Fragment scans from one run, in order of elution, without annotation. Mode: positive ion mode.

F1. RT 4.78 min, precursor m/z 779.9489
527.325 = 17.5%;
287.102 = 21.8%;
261.161 = 17.0%;
257.112 = 31.3%;
240.133 = 38.9%;
201.089 = 20.0%;
199.181 = 18.8%;
195.087 = 17.7%;
187.143 = 38.2%;
187.073 = 17.9%;
170.062 = 21.4%;
167.096 = 17.0%;
159.091 = 41.8%;
142.087 = 18.9%;
132.081 = 18.1%;
130.103 = 25.0%;
129.103 = 100.0%;
120.081 = 71.3%;
114.089 = 29.7%;
110.070 = 18.4%;
86.099 = 28.1%;
84.078 = 17.2%

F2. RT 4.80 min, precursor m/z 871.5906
453.249 = 20.8%;
329.151 = 26.0%;
328.171 = 18.7%;
328.147 = 19.7%;
315.181 = 18.6%;
298.156 = 26.0%;
287.100 = 27.8%;
257.113 = 27.6%;
240.136 = 18.9%;
228.183 = 27.6%;
199.181 = 28.6%;
197.165 = 33.2%;
187.142 = 24.9%;
186.123 = 23.0%;
170.060 = 26.7%;
142.088 = 22.1%;
136.073 = 31.7%;
129.102 = 100.0%;
120.081 = 24.3%;
110.071 = 40.6%;
86.096 = 18.9%;
84.083 = 25.6%

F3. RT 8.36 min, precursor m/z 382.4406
382.440 = 100.0%;
324.334 = 6.8%;
264.279 = 5.9%;
257.216 = 7.0%;
247.100 = 7.1%;
242.968 = 5.5%;
226.210 = 7.0%;
224.178 = 6.1%;
214.252 = 18.2%;
191.069 = 5.9%;
189.158 = 6.2%;
187.069 = 5.5%;
186.222 = 5.3%;
174.995 = 4.6%;
160.990 = 6.4%;
158.999 = 4.6%;
158.969 = 4.6%;
133.101 = 6.0%;
124.090 = 5.4%;
106.127 = 7.9%;
90.982 = 8.0%;
81.069 = 5.3%

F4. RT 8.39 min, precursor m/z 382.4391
382.442 = 100.0%;
354.828 = 4.8%;
334.155 = 5.4%;
330.817 = 5.1%;
320.130 = 5.5%;
273.255 = 5.3%;
266.100 = 7.2%;
229.167 = 6.1%;
222.983 = 4.9%;
215.251 = 4.8%;
214.884 = 4.6%;
214.253 = 26.8%;
212.233 = 6.0%;
197.083 = 4.9%;
174.906 = 4.9%;
149.138 = 6.6%;
149.101 = 7.1%;
135.118 = 6.9%;
118.965 = 5.4%;
109.101 = 5.2%;
95.083 = 6.4%;
86.989 = 6.2%

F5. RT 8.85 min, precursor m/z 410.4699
410.473 = 100.0%;
346.309 = 8.4%;
332.279 = 9.6%;
298.126 = 10.9%;
282.292 = 8.5%;
264.264 = 9.6%;
252.917 = 12.5%;
242.286 = 25.7%;
203.043 = 9.7%;
190.006 = 10.2%;
184.979 = 8.8%;
184.077 = 9.3%;
176.991 = 9.7%;
172.095 = 13.3%;
172.008 = 11.2%;
161.136 = 10.2%;
158.991 = 9.0%;
140.899 = 9.9%;
136.984 = 8.2%;
121.064 = 9.6%;
118.984 = 10.7%;
107.968 = 10.3%

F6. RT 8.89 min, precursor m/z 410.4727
410.472 = 100.0%;
375.174 = 10.8%;
352.409 = 11.7%;
343.226 = 9.7%;
341.906 = 9.5%;
327.228 = 14.8%;
274.179 = 9.3%;
273.180 = 10.8%;
264.275 = 14.1%;
240.263 = 11.2%;
239.057 = 9.9%;
214.253 = 22.2%;
213.896 = 9.9%;
210.163 = 13.2%;
199.096 = 9.3%;
191.142 = 12.8%;
187.071 = 11.7%;
186.230 = 10.8%;
170.997 = 10.3%;
127.111 = 9.5%;
111.080 = 10.1%;
108.970 = 13.2%

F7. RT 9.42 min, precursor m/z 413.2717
413.269 = 100.0%;
411.481 = 30.6%;
411.309 = 23.3%;
374.329 = 13.8%;
358.177 = 13.5%;
344.167 = 13.3%;
328.194 = 13.8%;
301.689 = 14.3%;
301.144 = 58.7%;
207.176 = 14.7%;
189.021 = 24.0%;
185.891 = 13.3%;
184.897 = 12.6%;
183.815 = 19.7%;
177.997 = 13.1%;
175.058 = 16.1%;
171.005 = 12.6%;
141.078 = 15.9%;
136.091 = 18.1%;
123.141 = 13.8%;
107.967 = 24.0%;
103.059 = 14.5%

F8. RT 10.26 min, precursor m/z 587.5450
587.545 = 100.0%;
568.481 = 5.6%;
563.161 = 5.9%;
543.296 = 5.4%;
503.390 = 5.1%;
467.303 = 5.6%;
458.416 = 5.1%;
449.307 = 6.3%;
337.249 = 5.9%;
333.195 = 5.4%;
293.128 = 6.3%;
284.814 = 8.8%;
233.964 = 5.5%;
233.043 = 5.4%;
205.927 = 5.1%;
201.053 = 5.2%;
179.105 = 5.2%;
156.079 = 7.2%;
153.854 = 5.8%;
132.988 = 5.4%;
101.069 = 5.0%;
82.954 = 5.3%

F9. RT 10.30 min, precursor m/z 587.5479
587.548 = 100.0%;
570.304 = 3.0%;
554.264 = 3.1%;
503.490 = 3.1%;
485.680 = 3.3%;
474.396 = 3.0%;
467.085 = 3.3%;
448.298 = 3.2%;
387.909 = 3.3%;
381.243 = 3.0%;
325.211 = 3.0%;
324.147 = 2.9%;
284.897 = 2.9%;
284.813 = 2.9%;
221.138 = 3.1%;
218.256 = 3.6%;
186.124 = 3.3%;
177.087 = 3.5%;
132.991 = 3.1%;
117.107 = 3.8%;
109.103 = 3.0%;
107.967 = 3.4%

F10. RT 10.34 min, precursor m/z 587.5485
587.547 = 100.0%;
584.914 = 3.3%;
541.454 = 3.3%;
365.113 = 4.2%;
360.173 = 4.0%;
254.894 = 3.3%;
254.101 = 3.1%;
251.056 = 3.1%;
250.898 = 3.0%;
227.132 = 3.3%;
226.958 = 3.1%;
196.102 = 2.8%;
177.050 = 4.1%;
173.097 = 3.0%;
163.035 = 3.4%;
162.031 = 3.2%;
161.096 = 2.9%;
158.963 = 3.9%;
141.060 = 2.9%;
133.083 = 3.0%;
121.064 = 3.1%;
80.946 = 3.6%

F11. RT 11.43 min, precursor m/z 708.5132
706.459 = 8.9%;
705.526 = 5.8%;
705.484 = 6.9%;
665.456 = 9.9%;
664.458 = 39.7%;
663.454 = 75.2%;
609.406 = 16.7%;
608.391 = 29.4%;
607.392 = 91.3%;
553.329 = 7.6%;
552.333 = 42.8%;
551.328 = 84.6%;
497.270 = 8.6%;
496.269 = 26.0%;
495.266 = 100.0%;
440.203 = 11.6%;
439.204 = 19.3%;
427.112 = 4.8%;
383.142 = 7.2%;
280.999 = 4.9%;
235.137 = 5.2%;
166.090 = 5.2%

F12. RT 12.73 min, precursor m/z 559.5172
559.517 = 100.0%;
510.307 = 6.6%;
436.210 = 7.1%;
377.234 = 6.5%;
351.120 = 6.7%;
335.221 = 9.6%;
311.157 = 7.1%;
311.087 = 6.7%;
300.206 = 8.6%;
289.107 = 6.9%;
287.133 = 8.7%;
284.814 = 8.5%;
277.226 = 8.5%;
255.056 = 11.6%;
240.930 = 6.7%;
217.081 = 13.8%;
190.901 = 6.4%;
189.010 = 6.6%;
177.079 = 6.7%;
162.999 = 6.9%;
158.964 = 7.1%;
148.984 = 14.1%

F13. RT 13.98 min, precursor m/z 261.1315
261.133 = 100.0%;
220.171 = 7.6%;
219.120 = 7.4%;
216.179 = 7.3%;
216.103 = 7.8%;
213.136 = 7.8%;
203.111 = 8.7%;
189.089 = 8.4%;
183.094 = 9.4%;
171.075 = 7.8%;
164.105 = 11.0%;
161.093 = 15.1%;
156.082 = 8.1%;
154.971 = 9.4%;
146.061 = 8.7%;
145.023 = 7.8%;
141.067 = 7.8%;
133.065 = 15.1%;
132.059 = 7.3%;
105.071 = 15.8%;
103.057 = 7.7%;
95.085 = 10.5%

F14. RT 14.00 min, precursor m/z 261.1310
261.131 = 100.0%;
245.156 = 11.0%;
220.170 = 13.5%;
220.134 = 7.6%;
219.068 = 7.8%;
212.970 = 8.6%;
199.148 = 7.0%;
189.093 = 11.9%;
179.105 = 7.8%;
165.112 = 8.6%;
164.106 = 13.2%;
157.094 = 7.1%;
150.188 = 7.4%;
146.072 = 11.6%;
143.084 = 7.6%;
135.083 = 11.5%;
128.070 = 8.3%;
120.882 = 8.3%;
105.070 = 14.8%;
97.086 = 11.3%;
93.074 = 12.3%;
91.055 = 8.1%

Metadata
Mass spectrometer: maXis
Run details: method: RPLC positive mode, maXis impact HD; run type: blank
Title: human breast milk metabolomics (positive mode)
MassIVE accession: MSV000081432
